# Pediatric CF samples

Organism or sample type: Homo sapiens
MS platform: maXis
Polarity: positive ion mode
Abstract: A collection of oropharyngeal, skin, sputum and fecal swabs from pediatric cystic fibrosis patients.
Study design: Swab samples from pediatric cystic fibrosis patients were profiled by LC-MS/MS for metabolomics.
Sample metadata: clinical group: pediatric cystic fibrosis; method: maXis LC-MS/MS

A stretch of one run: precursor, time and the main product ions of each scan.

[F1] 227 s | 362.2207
mz,intensity
105.0336,100
163.0756,95
164.0799,22
215.0237,17
106.0368,13
243.0937,13
301.1035,10
205.1217,10
167.0658,9
247.0785,8
139.0839,7
319.0999,7
171.0620,6
312.0128,6
156.9811,6
247.1269,6
122.0700,6
201.0970,6
140.0675,6
212.0764,6
177.0534,6
285.1222,6

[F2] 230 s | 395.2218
mz,intensity
133.0871,100
393.1888,69
243.0683,62
223.0824,57
167.0334,51
167.0699,50
310.0817,45
189.0856,42
234.9978,40
285.0596,39
233.0399,37
219.1020,37
320.1363,37
219.0163,36
149.0574,35
393.2204,34
137.0607,34
279.0730,34
221.1481,32
281.1224,32
220.9874,31
272.1462,31

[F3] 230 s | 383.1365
mz,intensity
249.1415,100
248.1380,98
381.1842,20
381.2213,16
250.1388,15
167.0663,14
89.0607,14
187.0736,11
225.0585,10
237.0269,9
111.0487,8
191.1107,7
123.0786,7
310.0870,7
215.0177,7
367.1504,7
183.1012,6
149.0632,6
365.1570,6
265.1086,6
291.1213,6
247.0947,5

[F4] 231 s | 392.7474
mz,intensity
133.0871,100
245.1047,85
135.1177,74
285.0534,62
391.1766,51
221.0679,43
181.0623,41
187.0583,41
151.0730,40
377.1850,39
215.0264,39
197.0221,37
329.1513,37
137.0620,35
191.0117,35
105.0365,34
265.0855,34
266.9839,34
115.0397,33
166.0546,33
343.1876,32
371.1747,32

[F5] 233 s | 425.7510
mz,intensity
133.0846,100
177.1117,51
225.1441,39
167.0707,35
221.1428,26
180.0725,23
403.2056,23
147.0430,22
321.1227,21
183.0644,20
283.1747,20
74.0189,18
255.1391,18
403.7206,18
197.0717,18
224.0854,17
87.0498,17
299.1014,17
179.0606,16
303.1354,16
197.0057,16
253.1042,16

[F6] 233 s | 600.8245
mz,intensity
205.0847,100
116.0723,49
365.1407,41
265.1067,40
382.2034,39
337.1014,34
173.0602,34
283.1488,33
235.0991,32
337.0662,31
399.0668,30
236.0972,29
359.1764,28
325.1903,28
226.1190,27
217.0842,27
366.1385,26
333.6908,26
212.0993,25
369.7008,25
599.2420,25
472.2502,25

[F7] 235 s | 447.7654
mz,intensity
445.2308,100
177.1095,88
247.0954,82
89.0598,74
263.0730,73
425.2103,57
124.0803,53
252.0536,53
274.0671,53
283.1826,53
165.0946,52
141.0546,52
347.9332,52
351.6512,49
151.1139,47
227.1326,47
181.0459,47
102.0646,46
205.0857,44
306.1526,44
358.0878,44
301.1403,44

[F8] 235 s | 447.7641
mz,intensity
133.0854,100
177.1105,70
263.0821,53
283.1774,31
89.0579,28
245.0695,22
149.0932,20
268.0927,19
265.1447,18
267.0701,17
247.1019,16
262.1092,16
134.0883,15
261.0997,14
260.1294,14
278.8467,13
249.0704,13
166.0389,12
255.2177,12
225.1166,12
218.0913,12
107.1141,11

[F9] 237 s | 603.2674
mz,intensity
415.1630,100
263.0793,77
245.0678,27
416.1652,19
227.0572,15
281.0890,11
433.1751,7
365.1346,6
264.0807,5
246.0734,3
417.1662,3
265.0869,3

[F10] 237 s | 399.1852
mz,intensity
229.0911,100
247.1019,81
211.0885,45
230.0923,20
399.1851,18
231.0874,14
381.1732,12
248.1025,10
249.0998,10
193.0717,9
245.0706,6
212.0834,6
191.0827,5
263.0795,4
137.0487,3
155.0553,3
203.1106,3
179.0502,3
173.0658,3
209.1093,2
192.0788,2
181.0496,2

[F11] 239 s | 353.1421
mz,intensity
351.1769,100
107.0477,81
351.2107,58
291.0876,47
309.0967,31
98.9793,26
177.0054,23
292.0929,19
187.1090,17
259.0909,17
185.0478,16
159.0002,16
229.0727,13
237.1063,13
227.0598,12
249.0820,12
279.1727,11
251.0865,10
225.0379,10
176.0719,10
179.0014,10
195.0154,10

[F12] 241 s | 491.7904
mz,intensity
133.0854,100
177.1134,80
133.0625,79
107.0512,67
89.0574,64
123.0424,49
233.0764,48
283.1770,47
151.0418,35
279.1501,33
248.0941,33
279.1201,30
221.1133,29
255.0365,29
197.0670,28
281.2401,28
337.1107,28
281.1672,26
166.0884,26
285.1806,24
376.1602,24
438.0569,24

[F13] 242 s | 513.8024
mz,intensity
133.0867,100
305.1354,65
233.0755,63
177.1105,59
303.1157,49
283.1745,33
307.1517,31
181.0477,25
511.2263,21
285.0641,20
306.1377,20
134.0854,16
221.1373,15
247.0857,15
199.0941,14
87.0441,13
102.0700,13
188.1105,13
234.0787,12
245.1345,12
388.1064,12
261.1030,12

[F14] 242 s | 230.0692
mz,intensity
105.0331,100
149.0591,59
215.0222,52
197.0112,26
179.0011,17
160.9904,14
106.0360,14
150.0628,10
184.0033,7
216.0257,5
202.0129,5
77.0395,4
119.0000,3
165.9930,2
163.0243,2

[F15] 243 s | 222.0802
mz,intensity
199.0442,100
105.0322,67
181.0349,25
201.0440,21
200.0462,20
163.0242,12
149.0632,12
173.0206,8
106.0374,8
119.0320,6
85.0136,6
207.0467,6
189.0351,5
77.0378,4
182.0377,4
101.0219,4
129.0346,4
122.0424,3
123.1141,3
163.0704,3
191.0372,3
159.0495,3

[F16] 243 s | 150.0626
mz,intensity
105.0332,100
77.0395,55
95.0498,13
106.0316,8
91.0590,7
96.0498,7
98.0346,6
78.0398,6
94.0367,6
120.0819,6
101.9740,5

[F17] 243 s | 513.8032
mz,intensity
233.0771,100
133.0863,25
305.1366,21
283.0231,21
177.1128,18
307.1551,17
234.0797,13
303.1155,13
230.0711,11
306.0528,9
283.1086,8
388.1106,8
483.2729,8
365.0227,8
137.0569,7
235.0820,7
347.1162,7
239.1454,7
419.2221,7
181.0481,6
149.0559,6
265.0174,5

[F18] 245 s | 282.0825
mz,intensity
215.0218,100
201.0414,56
105.0337,50
199.0430,46
226.0631,30
178.9995,30
216.0242,25
200.0505,25
267.0487,22
197.0115,22
160.9900,22
149.0587,19
191.0504,18
161.9925,16
203.1090,15
107.0450,14
252.0763,14
208.0555,13
167.0907,12
164.0259,12
163.0254,12
202.0435,11

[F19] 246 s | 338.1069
mz,intensity
215.0212,100
105.0328,42
160.9909,34
197.0119,32
285.0651,24
267.0540,23
199.0428,22
179.0008,21
181.0353,12
233.0327,12
286.0649,12
163.0271,11
216.0262,10
231.0746,10
179.9998,9
201.0047,8
251.0805,8
207.0542,7
164.9841,7
137.0122,6
202.0109,6
269.0743,5

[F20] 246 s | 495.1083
mz,intensity
285.0627,100
215.0227,99
267.0534,70
197.0101,44
151.0387,34
249.0443,30
179.0006,26
107.0477,24
303.0289,23
286.0664,22
216.0256,20
160.9908,16
185.0797,15
233.0322,15
133.0647,14
149.0594,12
285.0165,11
250.0441,11
108.0516,9
268.0547,9
181.0494,9
153.0525,9

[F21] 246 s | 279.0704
mz,intensity
199.0429,100
105.0341,36
181.0367,18
107.0472,14
149.0577,13
215.0206,11
207.0452,10
115.0563,10
200.0462,10
192.0953,9
127.0407,8
201.0329,8
211.0801,8
189.0456,7
202.1140,7
178.0779,7
145.0098,7
148.0740,7
197.0090,6
109.0683,6
175.0901,6
163.0737,6

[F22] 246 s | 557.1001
mz,intensity
365.0199,100
285.0646,49
347.0123,48
133.0845,30
267.0554,23
366.0271,22
349.1617,22
105.0335,19
233.0746,17
301.0541,16
286.0704,14
349.1998,14
249.0409,14
367.0199,14
184.0733,13
268.0527,9
177.1202,8
349.0390,8
134.0869,7
351.2150,7
283.1235,6
271.0851,5

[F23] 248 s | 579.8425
mz,intensity
133.0848,100
177.1108,73
367.1397,71
365.1301,69
337.1059,58
366.1396,53
267.1566,41
421.1546,39
89.0619,33
144.0752,28
221.1385,26
369.1797,25
283.1728,24
134.0882,21
210.1104,21
265.1396,20
343.1112,20
387.0051,17
166.0872,16
342.1974,16
254.1425,15
87.0421,13

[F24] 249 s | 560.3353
mz,intensity
337.1046,100
351.1714,60
349.1649,35
365.0261,29
133.0903,23
349.1996,18
352.1743,17
233.0781,16
121.1002,13
335.1749,13
371.0675,13
89.0511,13
369.0114,13
515.1329,11
163.0816,11
221.1451,11
224.0998,11
237.0701,10
465.0909,10
363.1479,10
143.1013,10
179.1269,10

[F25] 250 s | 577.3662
mz,intensity
365.1334,100
366.1369,26
337.1043,19
233.0764,8
133.0850,6
367.1446,6
177.1096,5
265.1375,3
338.1085,3
283.1716,3
367.2049,2
261.1062,2

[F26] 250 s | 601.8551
mz,intensity
177.1116,100
133.0866,98
365.1346,60
221.1387,33
89.0604,23
166.0933,22
309.1832,21
337.1031,20
283.1721,19
199.1287,16
210.1125,15
388.0129,15
131.0686,14
593.3348,14
393.1489,13
239.1449,13
327.1972,13
87.0456,12
407.0613,12
463.2429,12
175.0933,12
233.0758,12

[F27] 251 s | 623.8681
mz,intensity
177.1119,100
337.1021,71
133.0865,61
89.0589,42
365.1414,35
221.1344,31
166.0874,29
622.0261,29
615.8625,24
299.1674,23
283.1752,22
305.1317,21
111.0726,19
615.3464,19
183.0598,18
226.0769,16
281.1493,16
188.1043,16
351.2123,15
210.1203,15
265.1611,15
103.0402,14

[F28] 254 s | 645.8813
mz,intensity
133.0862,100
177.1109,77
149.0589,72
175.0985,28
337.1045,27
417.1500,24
210.1166,23
89.0605,22
393.2097,18
222.1397,17
178.1172,17
463.2407,16
335.1539,15
144.0794,15
166.0907,15
335.1832,15
333.1537,15
232.1292,14
239.1456,14
176.1014,13
271.1053,13
287.1765,13

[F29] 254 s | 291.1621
mz,intensity
193.0920,100
175.0800,19
195.0916,17
209.0685,13
194.0912,12
231.1055,9
273.1526,8
157.0691,5
213.0976,5
191.0593,3
232.1104,3
214.0974,3
274.1617,3
176.0776,3
134.0958,3
179.0218,3
255.1374,3
175.1149,3
197.0069,2
98.9759,2
95.0722,2
155.0352,2

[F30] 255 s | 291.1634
mz,intensity
193.0910,100
175.0805,19
273.1532,17
209.0665,15
194.0932,11
195.0880,11
231.1066,11
191.0580,6
274.1568,5
157.0703,5
255.1442,4
176.0851,4
233.1116,3
237.1338,3
256.1429,3
179.0551,2
154.9302,2

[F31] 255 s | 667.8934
mz,intensity
133.0859,100
221.1381,48
177.1107,39
283.1762,21
232.1374,17
325.2036,16
327.2156,15
657.3918,14
365.1387,14
309.1872,13
166.0891,13
485.3074,13
408.7382,12
507.2815,12
415.1962,12
279.1612,12
210.1137,12
298.1648,11
665.4227,11
337.1024,11
419.6835,11
467.1284,11

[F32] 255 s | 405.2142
mz,intensity
209.0688,100
191.0588,33
227.0858,10
173.0466,9
307.1419,8
155.0347,6
285.0732,4
179.0003,4
317.1739,4
271.1301,3
209.1036,3
209.0292,3
210.0717,3
298.1133,3
177.0860,3
287.0040,3
182.1024,3
137.0605,3
149.0561,3
389.1989,3
299.0280,3
197.0251,3

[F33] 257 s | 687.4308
mz,intensity
133.0852,100
177.1098,39
89.0600,36
188.1011,19
687.4379,16
239.1517,15
371.0833,15
265.1637,14
371.2287,13
199.1304,13
232.1295,13
569.3149,13
685.2562,13
283.1766,13
523.2735,12
124.0797,12
483.1902,12
376.1982,12
238.1634,11
252.1373,11
144.0788,11
377.1874,11

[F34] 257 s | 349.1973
mz,intensity
209.0685,100
349.1989,42
191.0609,39
210.0769,13
293.1605,10
105.0325,10
199.0467,9
227.0867,9
173.0489,9
181.0374,9
175.0804,8
142.0105,8
151.0346,8
224.0917,8
155.0401,8
163.0349,7
132.0681,7
123.0772,7
200.0416,7
194.0303,6
161.0926,6
243.0941,6

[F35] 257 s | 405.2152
mz,intensity
209.0682,100
191.0601,43
210.0703,18
227.0728,12
235.0487,11
119.0767,11
196.1258,10
233.0766,10
250.0923,9
208.9630,9
149.0605,9
268.0872,9
161.0602,9
162.0956,9
227.9899,8
229.1093,8
389.1888,8
179.0297,8
301.0992,8
189.0404,7
338.1059,7
267.0369,7

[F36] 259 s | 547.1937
mz,intensity
337.1035,100
338.1066,18
233.0770,13
337.1968,2
267.0516,2
234.0802,2
169.0455,2

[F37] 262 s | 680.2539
mz,intensity
365.1349,100
337.1039,47
366.1386,21
338.1085,12
367.1412,4
365.1904,3
337.1972,3
249.1143,3
363.1704,3
367.2055,3

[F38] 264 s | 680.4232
mz,intensity
365.1356,100
337.1039,45
366.1373,22
338.1066,13
365.1878,5
367.1426,4
351.2070,3
119.0521,3
177.1123,3
207.1035,2
335.1791,2
363.1833,2

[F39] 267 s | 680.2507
mz,intensity
365.1343,100
337.1028,46
366.1366,22
338.1075,9
335.1762,4
367.1435,3
351.2133,2

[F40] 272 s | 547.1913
mz,intensity
337.1039,100
338.1070,18
233.0811,17
335.1824,3
235.1236,3
501.1914,3
339.1114,3
357.1357,3

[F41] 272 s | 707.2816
mz,intensity
365.1342,100
366.1367,27
337.1016,18
107.0512,14
396.2069,9
407.2049,9
233.0788,8
485.1496,7
393.1808,7
367.1242,7
101.0617,7
539.6896,7
111.0797,7
423.2474,7
494.1866,6
162.0814,6
369.1936,6
432.0862,6
247.1255,6
284.1452,6
387.1469,6
358.1248,6

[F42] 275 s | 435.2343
mz,intensity
435.2345,100
433.2544,17
251.1201,13
321.1635,11
433.2230,11
419.2525,9
265.0804,9
384.9589,9
306.1895,8
127.1069,8
391.1646,8
109.0652,8
97.1019,8
226.1102,8
247.0725,7
377.2304,7
291.1920,7
277.1916,7
172.0466,6
384.1671,6
341.1585,6
181.0471,6

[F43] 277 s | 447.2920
mz,intensity
447.2909,100
202.1210,5
238.0660,4
181.0472,3
251.1636,3
137.0574,3
109.1037,3
162.0910,3
210.1231,3
233.0751,3
445.2977,3
285.0381,3
91.0513,3
151.0659,3
149.0567,3
211.0788,3
291.0993,3
333.2907,3
150.0429,3
151.0321,3
247.0845,3
325.0612,3

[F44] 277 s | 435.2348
mz,intensity
435.2340,100
433.2209,22
433.2512,21
105.0357,14
279.1114,12
215.0300,12
302.0789,11
371.0745,11
319.1504,11
295.1219,11
417.1699,10
249.0704,10
107.0554,10
139.0015,10
239.1159,9
97.1026,9
433.1147,9
335.1744,9
225.0197,9
416.6650,9
137.0593,8
125.1006,8

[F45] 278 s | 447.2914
mz,intensity
447.2904,100
139.0721,4
177.0270,3
221.0887,3
211.0963,3
77.0402,3
160.9862,3
233.0777,3
158.0398,3
116.0754,3
308.1944,3
235.0639,3
408.9495,2
445.2120,2
165.0804,2
407.0557,2
147.0833,2
369.0590,2
149.0626,2
433.2656,2
133.0644,2
237.1494,2

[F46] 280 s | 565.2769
mz,intensity
337.1022,100
338.1075,24
251.1593,11
563.3539,7
251.1210,3
329.1181,3
249.1381,2
223.1097,2
215.0190,2
335.1752,2
281.1181,2
308.1402,2
563.4959,2

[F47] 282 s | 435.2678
mz,intensity
435.2725,100
433.2148,21
149.0583,21
335.1882,21
207.0999,17
433.2583,13
251.1635,12
230.0666,11
147.0391,11
377.2230,10
259.1112,10
127.0746,9
238.1108,9
376.1591,9
199.0550,9
309.1511,9
397.2440,9
210.1064,9
389.1788,9
215.0212,8
188.0861,8
223.1284,8

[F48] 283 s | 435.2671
mz,intensity
435.2668,100
433.2225,18
417.2540,18
261.1067,17
377.2288,15
197.0136,12
215.0210,12
251.1243,10
229.0471,9
319.1501,8
239.0708,8
177.0874,8
123.0467,7
262.0886,7
420.2224,7
227.1265,6
177.1247,6
233.1096,6
253.0607,6
324.0877,6
133.0620,6
178.9991,6

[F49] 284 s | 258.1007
mz,intensity
105.0329,100
163.0760,25
215.0223,21
164.0779,19
106.0392,17
179.0017,9
105.0672,8
199.0608,6
107.1023,6
232.9949,5
185.0725,5
109.1008,5
91.0476,5
97.1030,5
123.0854,5
197.0042,5
95.0478,5
135.1066,5
160.9940,5
229.0929,5
147.0282,4
233.0358,4

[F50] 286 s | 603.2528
mz,intensity
365.1329,100
366.1368,21
261.1096,16
337.1042,10
289.1377,7
291.1165,6
243.0970,4
123.0408,4
363.1759,4
291.1545,4
303.1592,3
307.1589,3
184.1170,3
406.8880,3
287.1006,3
260.1407,3
318.2025,3
134.0948,3
135.0804,3
107.0875,3
243.1754,3
265.1317,3

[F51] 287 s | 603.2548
mz,intensity
365.1341,100
261.1084,22
366.1389,20
262.1129,4
367.2065,3

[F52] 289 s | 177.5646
mz,intensity
105.0328,100
151.0270,27
133.0180,13
149.0103,9
169.0395,9
115.0060,8
145.0105,5
92.0252,4
106.0777,4
109.0648,4
152.0250,4
162.0949,4
104.0628,4
112.9940,4
130.9982,3
91.0539,3
174.0443,3
128.0655,3
135.0974,3

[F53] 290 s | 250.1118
mz,intensity
199.0427,100
239.0760,77
105.0338,76
181.0343,38
240.0805,31
221.0658,29
200.0486,25
215.0242,15
105.0529,13
241.0703,12
201.0455,12
163.0706,10
222.0722,10
223.0639,8
99.0449,8
203.0568,8
117.0365,7
133.0354,7
197.0086,7
123.0362,6
227.0797,6
246.9086,6

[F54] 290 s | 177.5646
mz,intensity
105.0317,100
133.0184,22
106.0360,15
115.0079,13
151.0281,10
146.0732,9
77.0402,9
130.9991,8
149.0135,7
135.0181,7
96.9928,7
105.0712,6
114.9926,5
173.9202,5
153.0244,5
112.9903,5

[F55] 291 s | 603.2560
mz,intensity
365.1336,100
261.1077,23
366.1355,20
367.1452,4
262.1132,2

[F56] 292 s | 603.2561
mz,intensity
365.1341,100
261.1090,27
366.1377,21
262.1127,5
367.1434,3

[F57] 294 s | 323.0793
mz,intensity
215.0219,100
197.0089,31
160.9907,24
233.0325,12
202.0107,9
277.0688,9
105.0344,9
179.0023,9
134.0650,6
217.0218,6
184.0070,6
111.0485,6
113.9927,5
193.0866,5
165.9905,5
191.0612,5
119.0898,5
296.3532,5
198.0154,4
179.9988,4
149.0126,4
149.0556,4

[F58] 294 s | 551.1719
mz,intensity
295.0836,100
215.0221,86
331.0621,77
313.0944,74
197.0105,39
333.0562,23
313.0503,22
160.9898,19
179.0012,17
332.0630,16
261.1084,15
277.0741,14
315.0493,12
314.0999,10
216.0230,10
255.0518,9
515.1927,8
296.0844,8
198.0162,7
315.1579,7
233.0300,6
417.1219,5

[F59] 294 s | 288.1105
mz,intensity
215.0215,100
105.0343,48
179.0013,46
149.0587,33
197.0094,12
131.0016,11
225.0620,11
199.0470,10
217.0886,10
93.0707,9
191.0592,9
216.0264,9
157.0170,8
133.0989,8
200.0908,8
160.0841,8
241.0588,8
137.1322,8
246.0719,8
184.0075,7
189.0415,7
205.0911,7

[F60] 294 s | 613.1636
mz,intensity
393.0536,100
375.0393,61
271.0160,22
261.1088,20
394.0517,20
295.0820,16
375.1707,16
395.0503,15
313.0964,12
253.0048,10
294.9764,10
289.0274,9
377.1669,8
329.0804,8
376.0524,8
375.2107,7
314.1021,7
377.1945,7
134.9979,5
357.1014,5
355.1196,4
373.1411,4

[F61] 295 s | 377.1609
mz,intensity
258.1003,100
295.0838,88
215.0217,71
313.0943,53
197.0833,37
105.0334,34
197.0113,28
179.0019,26
277.0737,25
209.0663,20
160.9897,13
296.0883,12
145.0707,9
259.0998,8
191.0591,8
207.0531,7
206.0903,6
163.0719,6
289.1335,6
173.0432,6
216.0288,5
136.0635,4

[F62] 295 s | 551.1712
mz,intensity
215.0213,100
313.0944,82
331.0608,68
295.0847,68
313.0510,33
261.1115,29
333.0593,29
197.0106,28
549.2982,28
163.0736,24
332.0654,18
296.0844,18
255.0500,15
277.0718,15
399.1091,13
515.1895,13
262.1129,12
279.1066,11
315.0569,11
531.2604,9
311.1510,8
314.0945,7

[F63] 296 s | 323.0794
mz,intensity
215.0224,100
197.0134,26
179.0058,15
160.9869,11
147.9866,11
202.0153,7
199.0421,7
216.0272,7
180.0037,7
165.9943,7
95.0472,6
204.1090,6
240.0664,6
126.1004,5
147.0809,5
183.9959,5
201.0771,5
238.0387,5
192.1234,5
237.2064,5
241.1069,5
232.9320,5
